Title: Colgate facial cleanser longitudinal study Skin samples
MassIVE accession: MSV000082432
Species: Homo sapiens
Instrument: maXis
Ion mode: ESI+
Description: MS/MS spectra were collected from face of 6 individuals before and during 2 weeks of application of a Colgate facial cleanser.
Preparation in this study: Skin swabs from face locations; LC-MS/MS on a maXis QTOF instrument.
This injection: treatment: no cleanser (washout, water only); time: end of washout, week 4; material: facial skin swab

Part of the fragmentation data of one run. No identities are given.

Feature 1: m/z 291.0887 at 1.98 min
123.0453 0.326,
127.0376 0.049,
139.0382 0.656,
140.0432 0.071,
151.0405 0.046,
161.0610 0.081,
165.0559 0.204,
207.0626 0.115,
273.0734 0.043,
291.0885 1.000

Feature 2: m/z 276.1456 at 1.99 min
116.0345 0.497,
159.0850 0.128,
162.0372 0.289,
181.1297 0.134,
188.0728 0.268,
200.9946 0.132,
230.1016 0.142,
234.1276 0.184,
257.2327 0.138,
276.1473 1.000

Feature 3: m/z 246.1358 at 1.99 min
115.0725 0.178,
132.0327 1.000,
133.0311 0.254,
169.0758 0.152,
191.0716 0.208,
191.1370 0.190,
200.1228 0.263,
227.1663 0.146,
229.1103 0.234,
229.1339 0.170

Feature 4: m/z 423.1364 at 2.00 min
123.0470 0.052,
139.0437 0.188,
165.0538 0.052,
223.0958 0.039,
225.1100 0.049,
273.0805 0.063,
291.0912 1.000,
292.0962 0.184,
293.0945 0.043

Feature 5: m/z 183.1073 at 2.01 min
81.0711 0.091,
123.0541 0.067,
123.0778 0.103,
125.0607 0.116,
138.9909 0.087,
155.1046 0.106,
155.9757 0.095,
159.9729 0.673,
177.9765 0.085,
183.1065 1.000

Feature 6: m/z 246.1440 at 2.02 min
86.0945 0.834,
97.0281 0.274,
99.0470 0.386,
132.0260 1.000,
133.0930 0.336,
139.0374 0.359,
199.2081 0.350,
229.1001 0.314,
229.1353 0.300,
230.1474 0.251

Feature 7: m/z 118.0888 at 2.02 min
91.0575 0.131,
118.0874 1.000

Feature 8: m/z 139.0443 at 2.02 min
111.0453 1.000,
121.0365 0.387,
131.9696 0.532

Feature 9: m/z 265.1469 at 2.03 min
109.0639 0.572,
109.0941 0.484,
149.0867 0.436,
175.0710 0.484,
229.0769 0.508,
243.0927 0.468,
246.1505 0.444,
247.1362 0.838,
249.1424 0.508,
265.1488 1.000

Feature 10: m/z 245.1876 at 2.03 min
86.0945 0.714,
113.0562 0.552,
132.0321 1.000,
151.1162 0.619,
167.1062 0.743,
175.1448 0.581,
180.1162 0.581,
200.1353 0.657,
208.0925 0.590,
211.1331 0.514

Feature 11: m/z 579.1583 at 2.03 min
247.0551 0.318,
255.0710 0.303,
259.0664 0.482,
271.0538 0.428,
275.0560 0.457,
287.0493 0.625,
289.0691 1.000,
337.1008 0.396,
409.1122 0.471,
410.0938 0.407

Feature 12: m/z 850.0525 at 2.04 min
291.0878 0.153,
451.9608 0.189,
503.9629 0.157,
523.9634 0.189,
563.9482 0.164,
675.9510 0.209,
808.0046 1.000,
808.1183 0.274,
808.9880 0.337,
809.0547 0.148

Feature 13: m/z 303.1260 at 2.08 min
137.0573 1.000,
159.0808 0.076,
167.0799 0.123,
171.1107 0.127,
188.0768 0.095,
195.1062 0.112,
219.0159 0.092,
240.0743 0.092,
245.1086 0.085,
303.1256 0.174

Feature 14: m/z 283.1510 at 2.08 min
105.0362 0.696,
116.9787 0.879,
143.1092 0.644,
225.1132 0.748,
241.2067 0.574,
265.0756 0.583,
265.1620 1.000,
265.2388 0.644,
265.2583 0.739,
267.1008 0.635

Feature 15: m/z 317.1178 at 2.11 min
116.0669 0.287,
149.0589 0.550,
167.0736 0.293,
169.0917 0.248,
171.0941 0.319,
197.0766 0.306,
209.0846 1.000,
221.1073 0.238,
265.1353 0.283,
281.0992 0.557

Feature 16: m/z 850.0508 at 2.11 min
299.9388 0.104,
411.9438 0.087,
501.1783 0.107,
543.9674 0.106,
563.9623 0.099,
675.9937 0.154,
808.0020 1.000,
808.9958 0.153,
847.2603 0.083,
850.0505 0.333

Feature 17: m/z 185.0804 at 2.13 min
95.0904 0.084,
98.0689 0.103,
110.0380 0.072,
125.0688 0.070,
153.0580 0.192,
154.0662 0.076,
160.9725 0.076,
167.1094 0.160,
169.0916 0.089,
185.0779 1.000

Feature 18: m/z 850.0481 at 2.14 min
501.1589 0.120,
543.9604 0.089,
563.9658 0.103,
655.9940 0.095,
675.9805 0.144,
807.9970 1.000,
808.9880 0.216,
809.0190 0.240,
809.9921 0.089,
850.0477 0.578

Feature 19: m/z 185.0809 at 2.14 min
107.0506 0.100,
124.0832 0.092,
145.0623 0.097,
153.0565 0.310,
154.0605 0.147,
167.0667 0.081,
167.1086 0.118,
168.0834 0.095,
170.0533 0.099,
185.0836 1.000

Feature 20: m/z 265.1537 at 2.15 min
95.0458 0.221,
99.0487 0.284,
121.0910 0.224,
151.0287 0.211,
154.0736 0.304,
165.1714 0.284,
166.0725 0.284,
167.0975 0.257,
206.1482 0.244,
265.1508 1.000

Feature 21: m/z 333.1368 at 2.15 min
137.0630 0.617,
149.0625 0.574,
165.0717 0.466,
167.0443 0.397,
167.0753 1.000,
168.0752 0.484,
188.0718 0.466,
242.1737 0.339,
283.0468 0.260,
283.0864 0.242

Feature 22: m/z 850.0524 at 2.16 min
229.1086 0.087,
391.9286 0.081,
501.1531 0.292,
502.1746 0.138,
543.9637 0.095,
655.9890 0.102,
675.9810 0.148,
808.0200 1.000,
809.0261 0.204,
850.0583 0.498

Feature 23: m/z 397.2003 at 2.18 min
137.0650 0.388,
155.0798 0.447,
234.0886 0.651,
235.0962 0.987,
317.1697 0.441,
334.1898 0.579,
350.1883 0.382,
353.1747 0.546,
395.1266 1.000,
395.1753 0.540

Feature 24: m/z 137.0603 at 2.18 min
120.0461 0.166,
137.0595 1.000

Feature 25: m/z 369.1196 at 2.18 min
137.0585 0.163,
167.1164 0.125,
192.0377 0.135,
223.1086 0.133,
253.1468 0.131,
315.0167 0.125,
351.1907 0.115,
367.0933 0.144,
367.1717 0.144,
369.1145 1.000

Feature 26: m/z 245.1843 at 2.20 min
86.0943 1.000,
153.0932 0.201,
169.1208 0.191,
183.0749 0.154,
191.1398 0.117,
209.1161 0.117,
217.0769 0.198,
217.1386 0.094,
229.1446 0.188,
232.0046 0.057

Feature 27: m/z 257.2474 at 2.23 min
83.0862 0.307,
97.1065 0.355,
165.0791 0.382,
219.1783 0.303,
219.2428 0.294,
221.1192 0.316,
227.0941 0.298,
240.0870 0.312,
255.1205 0.342,
257.2498 1.000

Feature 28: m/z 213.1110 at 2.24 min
107.0476 0.078,
154.1044 0.189,
163.0731 0.422,
164.0809 0.466,
167.0687 1.000,
194.1207 0.220,
195.0652 0.217,
195.1032 0.907,
196.1528 0.255

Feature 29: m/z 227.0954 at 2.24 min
95.0804 0.179,
127.0731 0.249,
157.0714 0.271,
167.0680 0.484,
178.0676 0.583,
209.0834 0.399,
210.0865 0.235,
211.0930 0.283,
219.0507 0.167,
227.0924 1.000

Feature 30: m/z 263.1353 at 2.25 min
115.0792 0.593,
116.0690 1.000,
120.0781 0.636,
156.0857 0.529,
167.1015 0.472,
183.0933 0.564,
226.1490 0.607,
244.1550 0.529,
245.0486 0.429,
261.1561 0.464
